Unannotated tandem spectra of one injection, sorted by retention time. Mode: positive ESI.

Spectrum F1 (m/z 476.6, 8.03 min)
productMz <- c(246.8, 229.9, 228.9, 218.8, 183.0, 171.0, 126.3, 104.4, 71.7, 70.7, 61.8, 56.8)
I <- c(3, 12, 100, 21, 3, 14, 2, 3, 3, 63, 8, 3)

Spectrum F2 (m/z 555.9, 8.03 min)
productMz <- c(244.9, 230.9, 229.9, 212.9, 196.9, 133.2, 120.3, 86.6, 84.6, 72.7, 71.7, 70.7, 55.8)
I <- c(4, 11, 100, 6, 4, 4, 4, 5, 6, 41, 3, 68, 3)

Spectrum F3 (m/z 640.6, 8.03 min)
productMz <- c(558.0, 523.3, 494.8, 476.6, 360.3, 356.2, 277.9, 276.9, 262.9, 258.8, 245.9, 244.9, 217.9, 216.9, 210.9, 195.9, 194.9, 185.0, 183.0, 181.0, 177.9, 167.0, 136.2, 130.2, 120.3, 116.3, 115.4, 115.3, 102.4, 87.6, 86.6, 84.6, 74.7, 71.7, 70.7, 56.8)
I <- c(8, 5, 6, 7, 23, 4, 4, 22, 15, 6, 6, 39, 7, 34, 6, 22, 6, 10, 3, 4, 10, 15, 4, 3, 11, 18, 4, 14, 27, 10, 9, 23, 4, 6, 100, 8)

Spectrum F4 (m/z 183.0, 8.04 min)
productMz <- c(183.0, 181.0, 168.0, 155.1, 154.1, 142.2, 141.2, 140.1, 115.3)
I <- c(100, 1, 2, 1, 1, 1, 1, 1, 12)

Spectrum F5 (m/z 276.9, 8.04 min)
productMz <- c(230.9, 185.9, 167.0, 166.0, 121.3, 120.3, 107.4, 104.4, 103.4, 86.6, 84.6, 79.6, 72.7, 70.7, 56.8)
I <- c(5, 3, 4, 24, 10, 100, 2, 2, 18, 4, 61, 5, 3, 7, 11)

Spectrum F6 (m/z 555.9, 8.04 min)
productMz <- c(244.9, 230.9, 229.9, 212.9, 196.9, 166.0, 133.2, 120.3, 86.6, 84.6, 72.7, 70.7)
I <- c(5, 10, 100, 4, 3, 2, 4, 3, 7, 6, 32, 62)

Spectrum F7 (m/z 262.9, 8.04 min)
productMz <- c(244.8, 243.8, 234.8, 224.9, 203.8, 169.1, 169.0, 139.1, 126.3, 122.2, 120.3, 116.3, 115.8, 105.4, 104.4, 101.5, 100.5, 97.5, 94.5, 91.5, 70.7, 69.7, 57.8, 56.8)
I <- c(4, 14, 6, 10, 12, 7, 9, 8, 12, 9, 29, 10, 15, 13, 11, 12, 9, 12, 12, 15, 100, 17, 29, 12)

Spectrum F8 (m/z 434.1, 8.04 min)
productMz <- c(334.2, 263.9, 262.9, 171.0, 169.0, 166.0, 143.2, 136.2, 129.3, 120.3, 86.6, 72.7, 71.7, 70.7)
I <- c(4, 9, 63, 6, 5, 3, 9, 3, 2, 2, 3, 25, 4, 100)

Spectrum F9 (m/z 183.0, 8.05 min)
productMz <- c(183.0, 168.0, 154.1, 142.1, 141.2, 140.1, 116.3, 115.3, 89.5)
I <- c(100, 2, 1, 1, 2, 1, 1, 15, 1)

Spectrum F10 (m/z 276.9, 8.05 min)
productMz <- c(230.9, 185.9, 167.0, 166.0, 149.1, 131.2, 121.3, 120.3, 104.4, 103.4, 93.5, 91.5, 85.6, 84.6, 72.7, 70.7, 56.8)
I <- c(6, 3, 4, 37, 4, 2, 7, 100, 2, 14, 3, 2, 2, 59, 4, 7, 5)

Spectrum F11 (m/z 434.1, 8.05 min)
productMz <- c(334.2, 263.9, 262.9, 171.0, 143.2, 120.3, 86.6, 73.7, 72.7, 71.7, 70.7)
I <- c(3, 13, 64, 6, 7, 4, 6, 2, 27, 4, 100)

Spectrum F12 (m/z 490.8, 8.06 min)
productMz <- c(490.8, 377.5, 376.5, 375.5, 374.5, 279.9, 278.9, 262.9, 261.9, 260.9, 233.9, 232.9, 228.9, 211.9, 210.9, 200.9, 184.0, 183.0, 166.0, 137.2, 136.2, 126.3, 119.3, 116.3, 98.5, 86.6, 72.7, 71.7, 70.7)
I <- c(9, 2, 12, 2, 11, 4, 30, 72, 6, 43, 3, 26, 7, 11, 98, 8, 5, 45, 3, 5, 61, 5, 3, 28, 5, 20, 7, 3, 100)

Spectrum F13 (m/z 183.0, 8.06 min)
productMz <- c(183.0, 181.0, 168.0, 167.0, 154.1, 142.2, 141.2, 140.1, 128.2, 117.3, 116.3, 115.3, 114.3, 89.5)
I <- c(100, 3, 4, 1, 5, 3, 3, 7, 2, 1, 4, 39, 3, 7)

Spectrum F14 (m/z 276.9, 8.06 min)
productMz <- c(230.9, 185.9, 167.0, 166.0, 149.1, 131.2, 121.3, 120.3, 103.4, 93.5, 86.6, 84.6, 79.6, 72.7, 70.7, 56.8)
I <- c(5, 3, 4, 38, 2, 2, 6, 100, 14, 3, 5, 54, 3, 2, 6, 6)

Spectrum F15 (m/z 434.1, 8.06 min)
productMz <- c(334.2, 263.9, 262.9, 216.9, 171.0, 169.0, 166.0, 143.2, 141.2, 120.3, 110.4, 86.6, 84.6, 73.7, 72.7, 71.7, 70.7)
I <- c(3, 9, 75, 3, 6, 3, 5, 9, 2, 2, 2, 4, 3, 4, 32, 5, 100)

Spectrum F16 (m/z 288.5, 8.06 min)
productMz <- c(222.9, 179.0, 178.0, 138.2, 116.3, 111.4, 110.4, 95.5, 93.5, 86.6, 83.6, 82.6, 81.6, 71.7, 70.7, 68.7, 56.8)
I <- c(10, 2, 19, 3, 23, 7, 100, 9, 10, 14, 14, 5, 5, 3, 83, 2, 8)

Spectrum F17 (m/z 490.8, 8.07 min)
productMz <- c(490.8, 377.5, 376.5, 375.5, 374.5, 279.9, 278.9, 262.9, 261.9, 260.9, 233.9, 232.9, 228.9, 211.9, 210.9, 200.9, 184.0, 183.0, 166.0, 137.2, 136.2, 126.3, 119.3, 116.3, 98.5, 86.6, 72.7, 71.7, 70.7)
I <- c(10, 3, 11, 2, 12, 4, 31, 76, 6, 49, 3, 27, 7, 11, 100, 9, 4, 50, 3, 4, 66, 5, 3, 29, 4, 19, 7, 2, 93)

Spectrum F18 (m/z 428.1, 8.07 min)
productMz <- c(215.9, 214.9, 212.9, 186.0, 185.0, 86.6, 72.7, 71.7, 70.7, 55.8)
I <- c(11, 100, 4, 2, 18, 18, 24, 2, 71, 3)

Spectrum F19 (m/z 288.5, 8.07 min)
productMz <- c(250.9, 223.9, 222.9, 179.0, 178.0, 138.2, 116.3, 111.4, 110.4, 95.5, 93.5, 86.6, 83.6, 82.6, 81.6, 71.7, 70.7, 68.7, 56.8)
I <- c(2, 2, 8, 3, 23, 3, 26, 4, 100, 8, 8, 20, 15, 3, 3, 5, 88, 2, 5)

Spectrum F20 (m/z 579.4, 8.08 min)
productMz <- c(579.4, 462.5, 327.2, 326.1, 251.9, 250.9, 228.9, 223.9, 222.9, 211.9, 210.9, 184.0, 183.0, 179.0, 178.0, 138.2, 116.3, 111.4, 110.4, 96.5, 95.5, 93.5, 86.6, 84.6, 81.6, 70.7)
I <- c(10, 6, 4, 19, 6, 39, 3, 3, 29, 5, 38, 2, 15, 2, 27, 4, 13, 7, 100, 2, 9, 2, 12, 3, 3, 46)

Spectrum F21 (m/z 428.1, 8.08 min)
productMz <- c(215.9, 214.9, 212.9, 186.0, 185.0, 169.1, 86.6, 72.7, 70.7)
I <- c(10, 100, 4, 2, 15, 2, 16, 24, 58)

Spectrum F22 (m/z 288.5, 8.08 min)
productMz <- c(250.9, 222.9, 178.0, 138.2, 116.3, 111.4, 110.4, 95.5, 93.5, 86.6, 83.6, 82.6, 81.6, 71.7, 70.7, 66.7, 56.8)
I <- c(2, 8, 19, 3, 23, 7, 100, 6, 8, 19, 15, 3, 3, 3, 81, 4, 7)

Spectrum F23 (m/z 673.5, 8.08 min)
productMz <- c(673.5, 559.0, 558.0, 525.4, 524.4, 506.1, 459.4, 441.2, 422.0, 393.7, 312.1, 309.1, 308.1, 247.9, 244.9, 229.9, 211.9, 210.9, 194.9, 184.0, 183.0, 167.1, 147.1, 136.2, 130.2, 127.3, 126.3, 101.5, 98.5, 87.6, 86.6, 84.6, 74.7, 72.7, 71.7, 70.7)
I <- c(34, 15, 43, 3, 6, 2, 9, 3, 5, 4, 2, 3, 9, 6, 4, 3, 4, 26, 4, 2, 30, 3, 8, 3, 6, 2, 10, 4, 20, 3, 30, 8, 6, 3, 3, 100)

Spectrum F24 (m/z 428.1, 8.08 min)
productMz <- c(215.9, 214.9, 212.9, 185.0, 86.6, 72.7, 70.7)
I <- c(10, 100, 5, 16, 9, 11, 30)

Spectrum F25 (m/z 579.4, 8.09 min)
productMz <- c(579.4, 463.5, 462.5, 440.2, 434.1, 327.2, 326.1, 324.2, 251.9, 250.9, 228.9, 223.9, 222.9, 211.9, 210.9, 184.0, 183.0, 179.0, 178.0, 138.2, 120.3, 116.3, 111.4, 110.4, 95.5, 93.5, 86.6, 83.6, 70.7)
I <- c(14, 2, 7, 2, 2, 4, 23, 3, 4, 63, 5, 4, 39, 8, 59, 3, 19, 2, 31, 4, 2, 22, 4, 100, 10, 3, 9, 3, 48)

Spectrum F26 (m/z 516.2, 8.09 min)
productMz <- c(229.9, 228.9, 186.9, 183.0, 159.1, 86.6, 73.7, 72.7, 71.7, 70.7)
I <- c(9, 100, 8, 2, 5, 3, 2, 33, 2, 47)

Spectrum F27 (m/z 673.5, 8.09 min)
productMz <- c(673.5, 560.0, 559.0, 558.0, 525.4, 524.4, 460.4, 459.4, 441.2, 423.0, 422.0, 409.8, 391.6, 312.1, 308.1, 247.9, 244.9, 228.9, 211.9, 210.9, 194.9, 184.0, 183.0, 170.0, 147.1, 136.2, 130.2, 129.2, 127.2, 126.3, 120.3, 110.4, 98.5, 86.6, 71.7, 70.7)
I <- c(32, 4, 14, 52, 2, 7, 2, 9, 4, 3, 3, 3, 3, 2, 9, 3, 4, 3, 3, 26, 4, 3, 29, 3, 11, 3, 11, 2, 3, 9, 3, 2, 25, 39, 2, 100)

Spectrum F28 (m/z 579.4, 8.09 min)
productMz <- c(579.4, 462.5, 327.2, 326.1, 251.9, 250.9, 228.9, 223.9, 222.9, 211.9, 210.9, 184.0, 183.0, 178.0, 138.2, 116.3, 111.4, 110.4, 95.5, 86.6, 70.7)
I <- c(14, 6, 6, 33, 12, 100, 5, 5, 49, 11, 86, 3, 21, 22, 3, 23, 4, 71, 5, 10, 29)

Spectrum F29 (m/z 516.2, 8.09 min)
productMz <- c(229.9, 228.9, 186.9, 159.1, 86.6, 72.7, 70.7)
I <- c(11, 100, 11, 4, 2, 31, 39)

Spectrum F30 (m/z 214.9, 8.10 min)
productMz <- c(215.0, 214.9, 196.0, 195.9, 183.0, 170.0, 169.0, 157.1, 156.1, 133.2, 120.3, 115.3, 114.4, 110.4, 87.6, 86.6, 83.6, 77.6, 70.7, 55.8)
I <- c(14, 8, 8, 7, 10, 15, 5, 8, 7, 18, 7, 19, 7, 5, 14, 15, 12, 6, 100, 15)

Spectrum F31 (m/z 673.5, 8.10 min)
productMz <- c(673.5, 559.0, 558.0, 525.4, 524.4, 459.4, 422.0, 409.8, 308.1, 247.9, 244.9, 243.9, 229.9, 211.9, 210.9, 194.9, 184.0, 183.0, 170.0, 152.1, 147.1, 141.2, 130.2, 126.3, 120.3, 98.5, 87.6, 86.6, 84.6, 74.7, 72.7, 71.7, 70.7)
I <- c(30, 10, 41, 3, 5, 8, 5, 2, 8, 4, 3, 2, 2, 4, 23, 2, 2, 19, 3, 2, 7, 2, 10, 13, 3, 14, 4, 32, 3, 2, 2, 3, 100)

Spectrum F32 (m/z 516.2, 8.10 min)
productMz <- c(285.9, 240.9, 229.9, 228.9, 186.9, 159.1, 72.7, 70.7)
I <- c(2, 2, 15, 100, 14, 3, 22, 23)

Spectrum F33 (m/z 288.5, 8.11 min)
productMz <- c(222.9, 178.0, 138.2, 116.3, 111.4, 110.4, 95.5, 93.5, 86.6, 83.6, 82.6, 71.7, 70.7, 56.8)
I <- c(8, 16, 2, 23, 5, 100, 5, 5, 18, 10, 3, 2, 76, 3)

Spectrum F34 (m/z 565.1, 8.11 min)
productMz <- c(360.3, 316.0, 300.0, 244.9, 229.9, 228.9, 228.9, 210.9, 202.9, 185.0, 183.0, 175.0, 157.1, 141.2, 136.2, 130.3, 120.3, 112.4, 105.4, 104.4, 98.5, 86.6, 84.6, 84.6, 74.7, 72.7, 71.7, 70.7, 61.8, 56.8)
I <- c(5, 6, 5, 2, 7, 100, 4, 4, 12, 13, 4, 3, 2, 4, 4, 12, 4, 4, 3, 35, 3, 8, 5, 5, 10, 5, 5, 78, 7, 7)

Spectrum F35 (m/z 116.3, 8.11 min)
productMz <- c(116.3, 98.5, 73.6, 71.7, 71.5, 71.2, 70.7, 68.7, 61.7, 57.8, 48.9)
I <- c(15, 9, 7, 13, 3, 5, 100, 12, 7, 14, 2)

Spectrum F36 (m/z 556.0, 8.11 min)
productMz <- c(556.0, 538.6, 441.2, 344.2, 343.2, 326.1, 326.1, 325.1, 309.0, 266.9, 244.9, 238.9, 229.9, 229.9, 228.9, 212.9, 211.9, 211.9, 210.9, 194.9, 184.0, 183.0, 167.0, 150.1, 126.3, 125.3, 122.3, 120.3, 115.4, 110.3, 98.5, 87.6, 86.6, 81.6, 71.7, 70.7)
I <- c(35, 2, 14, 3, 7, 2, 5, 17, 5, 3, 7, 7, 10, 3, 73, 3, 3, 26, 16, 8, 5, 14, 16, 4, 3, 11, 3, 3, 2, 4, 4, 12, 29, 2, 5, 100)

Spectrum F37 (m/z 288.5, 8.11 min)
productMz <- c(222.9, 179.0, 178.0, 138.2, 116.3, 111.4, 110.4, 95.5, 93.5, 86.6, 83.6, 82.6, 81.6, 71.7, 70.7, 56.8)
I <- c(9, 2, 20, 3, 23, 6, 100, 6, 6, 15, 10, 3, 3, 4, 81, 4)

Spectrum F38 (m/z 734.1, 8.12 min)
productMz <- c(734.1, 614.1, 518.3, 517.3, 516.2, 498.9, 398.7, 397.7, 369.4, 284.9, 283.9, 255.9, 230.9, 214.9, 213.9, 196.9, 186.9, 186.0, 170.0, 169.0, 159.1, 156.1, 155.1, 141.2, 128.3, 127.3, 118.3, 110.4, 102.4, 98.4, 87.6, 86.6, 84.6, 72.7, 70.7, 55.8)
I <- c(6, 3, 6, 25, 100, 3, 5, 27, 9, 3, 32, 4, 3, 3, 10, 2, 4, 19, 2, 8, 2, 3, 51, 10, 4, 53, 3, 2, 14, 5, 5, 35, 4, 23, 86, 3)

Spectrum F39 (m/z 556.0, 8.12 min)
productMz <- c(556.0, 538.6, 442.2, 441.2, 343.2, 326.1, 326.1, 325.1, 309.0, 308.0, 266.9, 244.9, 238.9, 229.9, 229.9, 228.9, 212.9, 211.9, 211.9, 210.9, 194.9, 184.0, 183.0, 167.0, 150.1, 126.3, 125.3, 98.5, 87.6, 86.6, 71.7, 70.7)
I <- c(24, 2, 2, 10, 8, 4, 6, 28, 7, 2, 4, 8, 4, 10, 3, 100, 3, 2, 39, 29, 4, 5, 16, 8, 2, 2, 8, 4, 14, 15, 3, 66)

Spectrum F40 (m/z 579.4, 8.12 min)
productMz <- c(579.4, 462.5, 440.2, 327.2, 326.1, 251.9, 250.9, 228.9, 223.9, 222.9, 211.9, 210.9, 205.9, 183.0, 179.0, 178.0, 138.2, 116.3, 111.4, 110.4, 95.5, 86.6, 83.6, 70.7)
I <- c(12, 7, 2, 3, 22, 5, 62, 6, 5, 48, 8, 60, 2, 21, 4, 34, 5, 24, 6, 100, 9, 10, 2, 38)

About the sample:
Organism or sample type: Pseudomonas aeruginosa
Instrument: timsTOF Pro
This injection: material: bacterial cell pellet; extract: methanol; strain: isolate MHH16050; method: reversed-phase C18 LC-MS, ESI positive, timsTOF Pro; time: grown to OD600 about 2; medium: LB medium
Title: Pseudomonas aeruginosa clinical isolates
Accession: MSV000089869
